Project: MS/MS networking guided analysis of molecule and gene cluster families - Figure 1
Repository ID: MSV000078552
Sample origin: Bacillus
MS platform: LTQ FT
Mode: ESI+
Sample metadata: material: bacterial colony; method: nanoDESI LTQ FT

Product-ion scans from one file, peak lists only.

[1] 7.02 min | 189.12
peaks = [(72.1048, 3), (100.0990, 6), (112.1538, 75), (117.1538, 7), (124.1450, 2), (129.0947, 100), (130.1382, 21), (143.0530, 51), (144.1122, 2), (145.0689, 4), (146.0948, 7), (154.1176, 17), (167.7900, 1), (170.1561, 8), (171.1830, 87), (172.1518, 89)]

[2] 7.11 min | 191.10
peaks = [(89.0464, 3), (112.0858, 7), (123.0698, 32), (127.1720, 21), (128.1236, 19), (129.1652, 10), (130.1076, 24), (131.0711, 5), (143.0736, 1), (144.1133, 11), (147.1522, 42), (150.0555, 3), (156.1945, 1), (172.1651, 100), (174.1441, 45), (175.0856, 2), (181.1993, 93), (182.1954, 28)]

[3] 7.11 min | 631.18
peaks = [(288.1112, 21), (450.2852, 19), (451.2539, 43), (484.1642, 41), (485.1020, 20), (494.2629, 37), (499.2624, 31), (511.2071, 18), (513.2977, 32), (514.3317, 22), (532.3463, 20), (533.3881, 19), (546.0764, 22), (584.0736, 25), (585.0469, 34), (586.3610, 21), (587.3510, 24), (595.4214, 25), (612.3472, 97), (613.2927, 100), (614.2619, 65), (615.4122, 21)]

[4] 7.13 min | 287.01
peaks = [(118.0787, 21), (154.0656, 4), (155.1862, 7), (156.1600, 7), (197.0197, 7), (198.1599, 6), (208.2129, 14), (209.1831, 4), (211.1624, 4), (215.2275, 5), (218.1541, 4), (226.1994, 22), (227.1098, 29), (240.0415, 64), (241.0381, 15), (242.1956, 13), (251.2376, 5), (252.2611, 8), (255.9716, 6), (268.1677, 37), (269.2315, 100), (270.2415, 9)]

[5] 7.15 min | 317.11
peaks = [(169.1539, 10), (180.1873, 82), (184.1959, 18), (185.1487, 8), (197.2447, 10), (200.1682, 12), (202.1986, 13), (203.1790, 12), (226.1238, 19), (228.1491, 53), (229.0787, 51), (236.2381, 14), (249.1866, 13), (257.1562, 9), (259.2189, 13), (272.2739, 70), (273.1803, 99), (281.1891, 15), (298.1898, 81), (299.2061, 100), (300.2895, 26), (308.3569, 15)]

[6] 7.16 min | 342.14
peaks = [(144.1705, 10), (156.1421, 4), (162.1173, 83), (180.1831, 84), (204.1540, 3), (211.2198, 3), (213.2577, 3), (222.2230, 7), (226.0961, 3), (227.1360, 4), (229.1977, 4), (245.2500, 6), (254.2960, 3), (273.0971, 2), (283.2428, 3), (284.2725, 6), (288.2066, 3), (306.1673, 18), (323.2185, 12), (324.1710, 100), (325.3079, 10), (326.3413, 8)]

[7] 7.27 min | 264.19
peaks = [(118.0832, 100), (146.1736, 18), (173.0708, 5), (174.9505, 16), (183.0318, 2), (195.0857, 2), (195.9866, 2), (203.1658, 5), (204.1480, 4), (206.1318, 5), (217.1885, 3), (218.2537, 7), (219.2397, 7), (220.1786, 4), (233.0425, 3), (234.2259, 3), (245.0669, 13), (246.1396, 15), (247.1233, 10), (254.9381, 9), (255.7462, 2), (262.1218, 3)]

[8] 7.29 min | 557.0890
peaks = [(376.0967, 23), (377.1321, 53), (378.1837, 24), (394.3466, 13), (409.2032, 21), (410.2698, 32), (436.0121, 21), (440.3152, 15), (441.5034, 17), (495.7985, 16), (496.6512, 15), (499.3726, 31), (510.1223, 23), (511.0001, 22), (512.0831, 17), (513.2158, 18), (538.2100, 68), (539.2238, 68), (540.2243, 48), (546.8062, 100), (547.8690, 15), (548.5328, 14)]

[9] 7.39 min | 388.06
peaks = [(118.0773, 52), (140.1813, 7), (208.0540, 49), (226.1281, 10), (240.0650, 31), (241.2266, 8), (251.1327, 7), (270.2028, 100), (271.2353, 31), (272.2143, 35), (297.2565, 54), (298.2051, 14), (299.1200, 13), (327.2172, 9), (328.1857, 6), (343.3683, 7), (352.2320, 10), (369.2407, 48), (370.1473, 54), (371.3285, 9), (378.0642, 9), (378.7877, 7)]

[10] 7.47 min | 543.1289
peaks = [(303.2498, 18), (347.3447, 17), (362.2305, 23), (363.1415, 51), (364.1943, 33), (380.3865, 18), (381.2741, 32), (395.1271, 23), (396.2223, 32), (414.3440, 15), (423.3086, 19), (426.1596, 18), (427.3269, 15), (458.2848, 16), (459.1890, 17), (482.2897, 20), (498.2615, 17), (499.2942, 20), (524.1826, 96), (525.3192, 100), (526.4219, 40), (533.9924, 16)]

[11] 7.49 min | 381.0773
peaks = [(118.1413, 2), (156.1755, 2), (180.1849, 2), (202.1627, 100), (203.1891, 49), (235.1374, 3), (239.1185, 4), (265.2354, 2), (266.2442, 2), (267.2533, 4), (268.1397, 2), (275.9946, 2), (293.1753, 2), (294.1764, 2), (295.1817, 2), (320.3299, 2), (324.3582, 2), (335.9935, 3), (337.1386, 2), (364.2217, 14), (365.2736, 6), (366.2053, 6)]

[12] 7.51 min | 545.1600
peaks = [(364.3463, 23), (365.1753, 100), (366.1691, 7), (380.2297, 5), (383.2501, 8), (397.1779, 20), (398.1525, 14), (399.0919, 8), (414.1116, 7), (425.1828, 6), (427.3090, 6), (454.3063, 7), (455.1453, 6), (460.0522, 5), (461.0602, 5), (484.2560, 6), (497.9357, 6), (499.0379, 9), (526.3002, 24), (527.3139, 23), (528.3082, 13), (536.2292, 7)]

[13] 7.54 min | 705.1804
peaks = [(364.2227, 13), (365.2393, 100), (526.2529, 5), (527.1538, 15), (528.1678, 7), (543.3038, 5), (544.2162, 5), (558.6595, 5), (559.6257, 4), (560.2309, 11), (561.2593, 4), (577.3279, 4), (586.0807, 5), (591.4006, 7), (621.6978, 6), (622.9515, 4), (646.1974, 7), (660.4561, 4), (687.5100, 5), (688.3337, 17), (689.3395, 20), (690.3119, 13)]

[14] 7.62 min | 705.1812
peaks = [(525.1587, 52), (525.9297, 21), (543.1947, 100), (544.1812, 29), (552.1463, 25), (553.1888, 25), (558.3452, 30), (575.3779, 28), (587.3830, 23), (588.4100, 36), (590.3646, 30), (619.9263, 39), (621.1202, 32), (643.5270, 23), (645.2172, 30), (659.1178, 25), (660.3273, 36), (663.3203, 22), (670.5746, 40), (686.3579, 76), (687.2662, 84), (688.0816, 37)]

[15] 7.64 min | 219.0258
peaks = [(73.9905, 1), (129.1725, 3), (130.1340, 2), (132.1295, 1), (148.1818, 18), (172.9317, 5), (200.0892, 100), (201.1978, 29), (202.2256, 2)]

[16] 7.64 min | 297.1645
peaks = [(136.1400, 16), (140.1825, 24), (162.1788, 100), (164.0784, 55), (206.1574, 11), (208.0863, 48), (225.2316, 25), (226.1601, 36), (230.1265, 29), (235.2516, 13), (236.1968, 17), (237.2540, 13), (250.2347, 11), (251.2034, 19), (252.1755, 23), (253.2067, 16), (260.2471, 17), (261.1985, 14), (278.1113, 65), (279.1331, 91), (280.1924, 65), (288.3376, 12)]

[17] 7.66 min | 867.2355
peaks = [(514.0333, 13), (525.3368, 13), (642.5392, 16), (662.1851, 17), (687.2242, 20), (704.4297, 19), (705.2993, 100), (706.3069, 18), (719.0231, 25), (738.7465, 17), (749.5096, 21), (752.4388, 16), (773.3760, 15), (793.8158, 14), (807.3729, 55), (808.3684, 21), (819.6547, 20), (820.4204, 16), (847.6492, 35), (848.6799, 78), (849.4950, 29), (850.4281, 23)]

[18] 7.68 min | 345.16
peaks = [(175.2154, 10), (180.1622, 13), (197.1241, 13), (208.1525, 11), (213.1437, 16), (214.0557, 14), (228.2167, 75), (230.0594, 12), (231.2625, 15), (245.1159, 15), (246.2552, 12), (255.2324, 20), (257.2103, 11), (261.9524, 12), (264.0964, 35), (285.2245, 19), (301.2206, 15), (315.2700, 11), (326.1924, 58), (327.2242, 100), (328.1759, 38), (336.3273, 50)]

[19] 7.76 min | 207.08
peaks = [(72.0752, 1), (90.9063, 1), (122.9631, 40), (128.1683, 2), (131.0928, 3), (135.1456, 9), (142.0522, 2), (147.1459, 11), (149.0597, 2), (153.8358, 2), (155.1125, 1), (162.0036, 21), (165.1903, 1), (166.0763, 4), (174.9484, 2), (184.2073, 5), (188.0569, 28), (189.1951, 100), (190.1363, 12), (191.0615, 2), (198.0134, 23), (199.1799, 5)]

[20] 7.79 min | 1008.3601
peaks = [(325.1417, 97), (486.4048, 29), (487.0880, 52), (504.2290, 16), (665.0284, 26), (666.6276, 28), (774.0243, 15), (836.0359, 17), (860.2637, 16), (891.3707, 14), (903.1169, 14), (915.6652, 20), (947.5245, 39), (951.6652, 26), (952.5914, 20), (962.0031, 31), (972.2538, 16), (974.1545, 18), (988.5942, 23), (989.3473, 21), (990.1445, 100), (991.6531, 51)]

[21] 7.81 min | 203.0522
peaks = [(83.1036, 13), (84.1175, 1), (86.0761, 1), (106.0767, 1), (112.1013, 12), (113.1158, 3), (115.1164, 2), (120.1453, 3), (130.1504, 3), (132.0711, 2), (137.9623, 1), (142.1251, 100), (143.1475, 12), (160.1722, 2), (175.0250, 2), (182.9253, 3), (184.1666, 8), (185.0891, 12)]

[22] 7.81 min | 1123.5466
peaks = [(811.4642, 4), (995.3781, 7), (1012.5352, 19), (1013.5704, 12), (1037.5905, 5), (1060.5287, 5), (1061.5934, 5), (1062.5930, 5), (1065.5865, 4), (1077.7056, 9), (1078.6685, 29), (1079.5989, 27), (1080.6804, 7), (1088.5756, 5), (1089.5674, 5), (1093.5784, 36), (1094.8583, 39), (1095.6819, 100), (1096.6997, 64), (1105.5292, 100), (1106.5730, 99), (1107.6343, 31)]

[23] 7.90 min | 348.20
peaks = [(180.1318, 16), (185.2009, 18), (227.1570, 14), (232.2810, 52), (257.2837, 26), (258.2058, 18), (259.1709, 30), (273.1325, 16), (287.2858, 21), (288.1827, 14), (289.1093, 14), (291.3436, 20), (301.1164, 25), (303.1745, 38), (318.3329, 16), (329.2224, 100), (330.2276, 76), (331.1484, 41), (332.0861, 15), (338.4023, 65), (339.3176, 18), (340.1017, 15)]

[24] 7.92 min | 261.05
peaks = [(129.1711, 9), (148.1658, 4), (173.0930, 100), (190.1789, 3), (190.9524, 4), (192.0750, 2), (199.1966, 6), (200.1463, 2), (201.0656, 4), (214.2505, 5), (215.1641, 13), (217.2088, 3), (218.9932, 1), (226.1851, 3), (227.2595, 2), (242.1403, 22), (243.1380, 29), (244.1191, 55), (245.1663, 1), (251.1291, 8), (251.8701, 6), (252.7237, 2)]

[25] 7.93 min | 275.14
peaks = [(140.1844, 6), (156.1167, 14), (157.1328, 18), (158.1855, 16), (184.0897, 13), (186.0424, 100), (187.0819, 34), (199.2017, 6), (204.0244, 10), (207.1670, 8), (215.2738, 11), (228.0925, 20), (229.1517, 16), (230.1124, 16), (231.1021, 19), (234.1152, 10), (238.1168, 6), (244.1005, 7), (256.1032, 89), (257.1342, 55), (258.2203, 23), (259.1467, 17)]

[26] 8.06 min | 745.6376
peaks = [(527.4036, 32), (558.5562, 31), (563.8242, 26), (565.3579, 40), (566.2190, 54), (606.8433, 26), (608.3420, 45), (609.3815, 37), (654.5591, 30), (655.2116, 53), (658.8539, 34), (668.2454, 35), (669.5852, 74), (677.2134, 78), (680.0359, 44), (698.9932, 85), (700.1625, 66), (701.0327, 58), (703.6940, 30), (715.5104, 31), (726.6761, 48), (727.4911, 100)]

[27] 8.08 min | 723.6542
peaks = [(385.3736, 100), (527.1471, 21), (543.2772, 20), (587.2810, 19), (602.7305, 23), (603.9517, 19), (633.0406, 20), (633.9645, 19), (654.9382, 28), (660.3634, 19), (666.2681, 18), (672.7883, 22), (677.2709, 56), (678.1914, 24), (680.3525, 27), (684.7158, 17), (686.2717, 42), (687.1721, 23), (688.3404, 18), (693.6326, 24), (705.0216, 85), (705.9612, 29)]

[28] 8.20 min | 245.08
peaks = [(111.9487, 1), (155.0390, 1), (157.0639, 17), (171.1964, 6), (176.1695, 1), (177.1262, 1), (199.1117, 100), (200.2095, 11), (201.1852, 4), (202.9931, 2), (209.1640, 1), (216.1445, 1), (217.0355, 2), (226.1424, 26), (227.1779, 18), (228.2077, 2), (229.2909, 3), (235.2047, 3), (235.9553, 2)]

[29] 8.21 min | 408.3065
peaks = [(180.1670, 13), (221.2388, 13), (250.3139, 28), (277.2628, 10), (278.3151, 10), (292.2853, 9), (294.3008, 9), (338.9586, 17), (340.0085, 22), (347.0977, 13), (348.1941, 22), (349.1917, 28), (354.4151, 11), (361.2812, 17), (362.4488, 32), (365.3563, 11), (371.2030, 14), (372.0578, 14), (373.3278, 20), (389.1996, 41), (390.2029, 100), (391.3230, 41)]

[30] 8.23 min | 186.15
peaks = [(97.0862, 1), (99.0470, 1), (112.0246, 1), (139.1034, 6), (140.1282, 4), (142.1087, 4), (143.0667, 3), (143.9314, 2), (145.0442, 3), (155.0762, 3), (157.1726, 3), (158.1932, 2), (159.1589, 1), (164.9218, 3), (165.8152, 2), (167.1265, 22), (169.1801, 100), (177.1270, 2), (177.9234, 2)]

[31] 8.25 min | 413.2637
peaks = [(171.1332, 5), (189.0999, 8), (301.2069, 100), (302.2864, 13), (305.2842, 4), (322.0917, 6), (323.1691, 4), (324.1680, 5), (341.3330, 4), (344.1228, 9), (345.1088, 8), (353.4262, 10), (366.1515, 9), (367.0504, 5), (368.2720, 5), (369.1758, 6), (370.0881, 4), (383.4043, 4), (394.2267, 18), (395.2971, 33), (396.1995, 13), (404.4538, 6)]

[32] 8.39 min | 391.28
peaks = [(149.1275, 100), (167.1047, 25), (190.1812, 8), (259.9190, 7), (260.9442, 26), (271.0757, 7), (279.0845, 21), (301.0945, 6), (303.0161, 7), (319.2317, 8), (322.0667, 4), (323.0801, 5), (330.0908, 7), (331.1157, 10), (344.3985, 7), (345.1544, 13), (346.3341, 14), (355.1761, 11), (372.2092, 28), (373.2416, 29), (374.0786, 6), (381.4674, 11)]

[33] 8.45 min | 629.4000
peaks = [(482.9812, 17), (492.8292, 25), (493.8393, 17), (506.8119, 18), (514.0548, 15), (529.0983, 15), (538.2190, 25), (539.0743, 17), (560.2277, 30), (561.0985, 30), (569.2670, 36), (570.0157, 29), (578.4469, 15), (579.2213, 15), (582.0211, 23), (582.8981, 30), (583.4991, 18), (594.4855, 16), (610.3376, 60), (611.3788, 100), (612.3033, 35), (620.9184, 28)]

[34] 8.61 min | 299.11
peaks = [(136.1481, 7), (162.1554, 5), (208.0834, 14), (209.1395, 5), (211.0799, 73), (212.1709, 5), (213.0978, 10), (225.1340, 28), (226.1396, 13), (230.1815, 9), (231.0896, 5), (239.1945, 6), (252.3077, 7), (253.1094, 10), (254.1039, 5), (255.1369, 5), (263.2250, 6), (271.1016, 100), (272.1519, 6), (280.2946, 20), (281.1742, 32), (282.2529, 5)]

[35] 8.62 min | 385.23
peaks = [(204.1325, 15), (205.1141, 14), (273.0403, 24), (281.1694, 17), (287.2087, 98), (295.0301, 19), (296.2104, 20), (297.1642, 35), (299.2171, 21), (316.9758, 58), (338.1922, 21), (339.0923, 48), (340.2579, 33), (341.1671, 16), (363.9028, 15), (366.1602, 53), (367.1471, 100), (368.2158, 27), (372.8151, 16), (375.2472, 31), (377.1245, 19), (378.0059, 15)]

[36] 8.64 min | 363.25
peaks = [(149.0981, 53), (226.9097, 100), (244.2287, 6), (245.1950, 11), (246.9656, 59), (262.2862, 7), (265.1924, 19), (272.2176, 15), (273.2201, 8), (274.2398, 6), (275.1688, 8), (294.9993, 15), (302.2867, 7), (303.1325, 8), (304.2083, 14), (305.3375, 23), (306.2576, 9), (316.2862, 13), (317.1519, 10), (344.2501, 25), (345.2007, 36), (346.2710, 13)]

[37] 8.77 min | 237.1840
peaks = [(119.1174, 6), (123.1205, 3), (125.1281, 2), (131.0572, 2), (133.1542, 3), (139.0295, 2), (168.0917, 2), (173.0479, 3), (175.0819, 3), (177.2168, 4), (180.1691, 4), (191.1262, 8), (192.0383, 3), (193.0078, 5), (195.1582, 2), (201.2207, 100), (217.0771, 4), (219.0918, 65), (220.0901, 3), (227.0997, 2), (228.0536, 2), (228.7867, 3)]

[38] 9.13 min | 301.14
peaks = [(132.0544, 26), (151.1328, 12), (164.0841, 10), (165.0422, 10), (211.1739, 20), (212.1439, 23), (213.1949, 23), (232.0751, 32), (233.0544, 80), (245.1737, 41), (255.0924, 35), (256.0273, 13), (257.0563, 17), (259.0080, 12), (271.1849, 11), (272.0972, 23), (273.0781, 11), (282.1087, 35), (283.1500, 100), (284.0848, 20), (291.9539, 20), (294.2635, 19)]

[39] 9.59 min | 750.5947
peaks = [(413.3862, 100), (478.9833, 13), (480.6696, 32), (569.8899, 20), (579.5504, 13), (613.8697, 14), (614.7760, 30), (631.7377, 18), (654.3212, 19), (664.6724, 22), (681.7489, 17), (682.8804, 25), (685.7297, 22), (691.6509, 25), (702.3517, 15), (703.5639, 30), (704.5401, 33), (705.2015, 29), (708.6205, 13), (722.7274, 15), (731.5994, 47), (732.9884, 42)]

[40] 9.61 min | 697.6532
peaks = [(360.3370, 66), (361.3928, 42), (421.5098, 11), (525.6353, 12), (562.2780, 11), (564.0289, 14), (567.2104, 12), (608.9086, 9), (630.5795, 17), (631.8994, 14), (632.9125, 16), (636.9952, 9), (640.2632, 16), (652.8976, 34), (653.8828, 31), (656.3076, 12), (664.0105, 15), (670.3925, 9), (671.4792, 18), (675.8868, 10), (680.7782, 100), (681.7971, 38)]

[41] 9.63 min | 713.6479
peaks = [(577.0961, 30), (595.9614, 23), (627.9661, 18), (644.7129, 47), (645.5385, 24), (646.3995, 21), (649.0597, 24), (657.4487, 47), (666.8777, 85), (667.9591, 29), (668.7175, 17), (669.7195, 22), (670.6443, 29), (678.4160, 22), (681.6017, 24), (690.2407, 18), (691.3118, 30), (694.0722, 51), (694.8503, 100), (695.8649, 38), (697.3101, 22), (700.1555, 27)]

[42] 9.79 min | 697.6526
peaks = [(469.2186, 17), (499.4398, 12), (509.3687, 11), (561.9278, 9), (580.9513, 9), (583.9849, 14), (589.5583, 9), (593.0558, 9), (605.7695, 12), (628.6667, 19), (636.8619, 9), (649.7540, 9), (650.6447, 35), (651.7966, 17), (652.7955, 9), (655.6266, 21), (661.3163, 66), (662.0848, 17), (674.8254, 15), (678.0300, 10), (678.6931, 69), (679.5966, 100)]

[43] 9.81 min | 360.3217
peaks = [(191.1987, 26), (205.1349, 16), (223.0425, 13), (224.0970, 17), (247.2778, 25), (249.1305, 15), (270.1401, 16), (275.1810, 21), (291.2375, 33), (292.0474, 15), (293.1477, 35), (297.2328, 17), (301.2055, 16), (303.1597, 29), (312.9306, 14), (314.2436, 23), (325.1522, 33), (326.3134, 13), (341.1440, 51), (342.1157, 100), (343.2292, 68), (351.2325, 36)]

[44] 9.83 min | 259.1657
peaks = [(134.9476, 13), (149.1919, 13), (155.0990, 9), (157.1514, 8), (171.1881, 14), (175.1867, 39), (197.2276, 11), (199.2366, 10), (200.2540, 8), (201.0491, 8), (213.1150, 19), (214.0507, 21), (215.0702, 38), (217.1574, 50), (218.1337, 16), (223.1585, 25), (230.1864, 10), (240.2196, 48), (241.1219, 100), (242.0691, 14), (250.0784, 11), (250.8502, 23)]

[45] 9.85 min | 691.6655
peaks = [(336.3047, 24), (354.4096, 15), (365.3025, 20), (413.2937, 35), (457.4341, 29), (488.9895, 18), (521.0234, 17), (528.3047, 21), (559.6323, 22), (593.3666, 15), (599.2858, 18), (605.0937, 27), (625.0298, 26), (634.7372, 20), (644.8928, 33), (654.9980, 27), (655.7111, 19), (663.3080, 16), (664.3511, 20), (672.6556, 100), (673.7090, 54), (674.6461, 40)]

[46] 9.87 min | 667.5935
peaks = [(526.6320, 8), (530.8096, 17), (531.9573, 7), (533.1166, 9), (583.7866, 7), (592.6547, 7), (599.1573, 14), (600.0443, 16), (603.9841, 12), (607.1233, 13), (608.3074, 10), (609.9330, 13), (610.8188, 11), (620.8438, 42), (622.0071, 14), (623.0400, 11), (630.6016, 8), (631.8842, 7), (638.0469, 9), (648.8682, 100), (649.7792, 32), (650.6276, 19)]

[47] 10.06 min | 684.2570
peaks = [(325.0673, 26), (341.1610, 43), (342.2128, 57), (429.0405, 45), (456.3681, 25), (486.4275, 23), (487.0736, 30), (496.2224, 17), (504.2682, 26), (509.2174, 17), (515.1467, 24), (527.2440, 23), (537.3791, 31), (637.1497, 19), (638.0778, 17), (639.1208, 21), (640.2541, 21), (648.6479, 40), (649.4174, 18), (665.3564, 52), (666.3139, 100), (667.3330, 55)]

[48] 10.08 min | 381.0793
peaks = [(140.1016, 4), (156.1847, 6), (202.1110, 100), (219.1426, 6), (228.2222, 5), (233.1339, 8), (234.1414, 6), (242.1162, 4), (266.3130, 4), (268.0650, 4), (290.1450, 4), (292.1880, 9), (293.1858, 8), (319.9354, 7), (326.3468, 4), (334.3319, 4), (335.1188, 4), (337.2285, 4), (344.2593, 6), (362.2011, 35), (363.1866, 20), (364.2319, 6)]

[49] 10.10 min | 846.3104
peaks = [(325.0153, 70), (501.4211, 22), (503.1122, 33), (619.3730, 28), (680.2432, 31), (698.4537, 22), (703.0881, 46), (716.6121, 21), (718.0714, 28), (734.2273, 21), (760.9100, 22), (762.0454, 25), (767.9093, 21), (795.2339, 29), (796.9827, 29), (798.9994, 36), (799.9385, 24), (826.9125, 31), (827.7026, 100), (828.5255, 73), (829.4570, 31), (834.5757, 88)]

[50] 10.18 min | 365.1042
peaks = [(185.1855, 8), (203.2064, 51), (204.1608, 4), (218.1633, 3), (239.2753, 3), (245.1054, 6), (246.1218, 5), (247.2922, 5), (257.2093, 29), (275.2165, 6), (277.2029, 3), (305.1611, 55), (306.2715, 9), (319.2705, 3), (319.9685, 3), (329.1878, 4), (346.2856, 14), (347.1823, 100), (348.1163, 17), (355.1772, 4), (355.9899, 6), (356.9254, 4)]

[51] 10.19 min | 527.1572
peaks = [(185.1984, 3), (203.1740, 5), (275.2215, 3), (305.1770, 10), (347.1750, 100), (348.2065, 17), (365.1120, 95), (366.2421, 14), (380.3723, 3), (407.1898, 16), (436.2929, 5), (437.2423, 13), (465.5206, 3), (467.1366, 74), (468.1798, 15), (483.2284, 3), (496.3375, 3), (508.3886, 10), (509.2663, 55), (510.2188, 11), (517.7247, 5), (518.6222, 5)]

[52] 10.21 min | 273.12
peaks = [(156.0882, 100), (166.1475, 2), (182.0954, 5), (183.1977, 13), (184.1896, 4), (185.1149, 4), (186.1220, 4), (192.0455, 3), (192.7872, 2), (200.1825, 2), (201.1848, 10), (213.1908, 5), (226.1204, 4), (227.1798, 7), (228.2240, 32), (229.2922, 6), (243.2973, 2), (254.1453, 7), (255.1640, 12), (256.1727, 7), (263.3026, 5), (264.2591, 15)]

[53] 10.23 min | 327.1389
peaks = [(140.1616, 39), (180.0710, 100), (191.1666, 17), (236.9698, 54), (238.0983, 29), (239.2150, 39), (251.1354, 40), (259.0995, 22), (264.1747, 25), (266.1589, 23), (267.2448, 36), (280.1053, 21), (281.2833, 68), (282.2446, 56), (283.0818, 30), (291.0203, 26), (296.1625, 17), (297.1228, 26), (308.2015, 81), (309.2128, 89), (310.2545, 34), (318.1743, 37)]

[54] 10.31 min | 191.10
peaks = [(106.0577, 1), (113.0940, 2), (123.0103, 2), (128.1569, 6), (130.0812, 1), (150.1803, 4), (172.1753, 26), (173.1341, 100), (174.1605, 12), (175.1033, 2), (181.0677, 73), (181.8684, 51)]

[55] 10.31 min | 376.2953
peaks = [(244.1125, 18), (246.2655, 13), (262.2065, 16), (285.3141, 40), (286.0994, 21), (287.0942, 32), (288.1108, 15), (289.2197, 14), (315.1323, 23), (316.1702, 13), (317.2707, 15), (329.1913, 29), (330.1689, 23), (331.1557, 25), (332.0202, 14), (339.1469, 13), (346.1138, 12), (357.1836, 100), (358.2242, 61), (359.2268, 43), (366.4232, 52), (369.6672, 18)]

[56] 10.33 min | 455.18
peaks = [(188.1774, 19), (276.2721, 41), (287.2930, 13), (294.2206, 11), (335.0872, 20), (336.2430, 8), (346.6779, 9), (347.2911, 95), (363.9743, 12), (365.0619, 17), (385.4167, 8), (387.1352, 8), (394.4084, 13), (395.1783, 9), (408.0392, 13), (409.0153, 10), (410.0138, 10), (436.1822, 42), (437.1923, 100), (438.3124, 26), (445.0476, 17), (446.0592, 13)]

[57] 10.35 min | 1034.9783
peaks = [(591.7726, 38), (616.1775, 100), (690.5076, 36), (692.3595, 44), (737.2424, 60), (740.0915, 21), (752.1461, 28), (753.0757, 22), (840.2683, 26), (854.6940, 25), (896.0753, 71), (902.4377, 23), (918.0763, 70), (920.5194, 47), (928.2998, 22), (938.2986, 28), (955.9161, 70), (963.1414, 26), (966.4572, 24), (968.3451, 65), (994.1412, 57), (1017.4559, 58)]

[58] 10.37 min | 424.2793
peaks = [(180.2346, 8), (229.8728, 8), (277.2858, 9), (335.2429, 8), (337.3369, 9), (352.0733, 10), (362.2956, 38), (363.1756, 17), (364.4230, 11), (365.1516, 67), (366.2473, 19), (377.1765, 10), (378.2247, 10), (379.3182, 20), (380.2455, 10), (387.1683, 39), (388.3286, 14), (389.2574, 10), (405.2572, 100), (406.3196, 99), (407.2229, 39), (414.4622, 34)]

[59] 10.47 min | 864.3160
peaks = [(359.1500, 18), (517.2891, 19), (521.2537, 14), (522.1801, 16), (631.3517, 14), (633.1729, 20), (684.2811, 23), (689.3214, 26), (692.7466, 32), (701.8428, 23), (705.2740, 16), (716.9592, 19), (736.4323, 15), (790.6729, 14), (804.8821, 19), (819.6345, 23), (827.3524, 15), (828.4689, 18), (829.4646, 23), (845.1537, 100), (846.3759, 72), (847.4904, 37)]

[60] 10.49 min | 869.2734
peaks = [(526.5469, 30), (527.3185, 100), (593.9130, 4), (674.1890, 4), (687.2441, 3), (688.3762, 5), (689.3082, 3), (704.2761, 5), (705.1621, 4), (706.1803, 11), (707.2451, 6), (722.2398, 8), (752.5571, 5), (754.8656, 4), (808.3207, 5), (809.3148, 4), (815.3011, 3), (832.4779, 4), (833.2772, 4), (850.3171, 13), (851.1351, 14), (852.2587, 6)]

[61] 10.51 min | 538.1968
peaks = [(180.2149, 16), (195.1108, 18), (196.2397, 70), (342.1834, 34), (358.2692, 26), (359.1717, 21), (365.0704, 35), (366.4073, 18), (418.1796, 17), (419.2079, 13), (453.3041, 21), (478.1824, 13), (493.3512, 16), (501.3540, 18), (504.2701, 16), (519.2115, 95), (520.2126, 100), (521.2261, 41), (528.0112, 31), (528.8337, 27), (529.5255, 24), (536.6553, 20)]

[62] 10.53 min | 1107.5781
peaks = [(795.5271, 3), (979.4847, 5), (996.5825, 19), (997.6697, 8), (1044.5552, 4), (1045.5835, 3), (1046.6467, 7), (1047.6447, 3), (1049.7043, 4), (1061.6523, 9), (1062.6355, 29), (1063.6060, 25), (1064.7391, 4), (1072.6775, 8), (1073.7759, 3), (1077.6538, 30), (1078.7816, 27), (1079.6799, 76), (1080.7360, 43), (1089.5991, 96), (1090.5972, 100), (1091.6885, 32)]

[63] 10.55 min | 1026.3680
peaks = [(324.8661, 15), (551.5451, 16), (635.1840, 12), (683.3923, 12), (774.1581, 19), (782.8052, 24), (784.9447, 13), (808.5746, 14), (845.5822, 15), (864.1750, 40), (914.7292, 16), (923.2288, 19), (944.1541, 16), (951.7325, 32), (973.8729, 46), (976.5121, 19), (981.5546, 24), (982.5909, 13), (1003.3949, 21), (1007.2632, 100), (1008.0155, 27), (1008.9182, 26)]
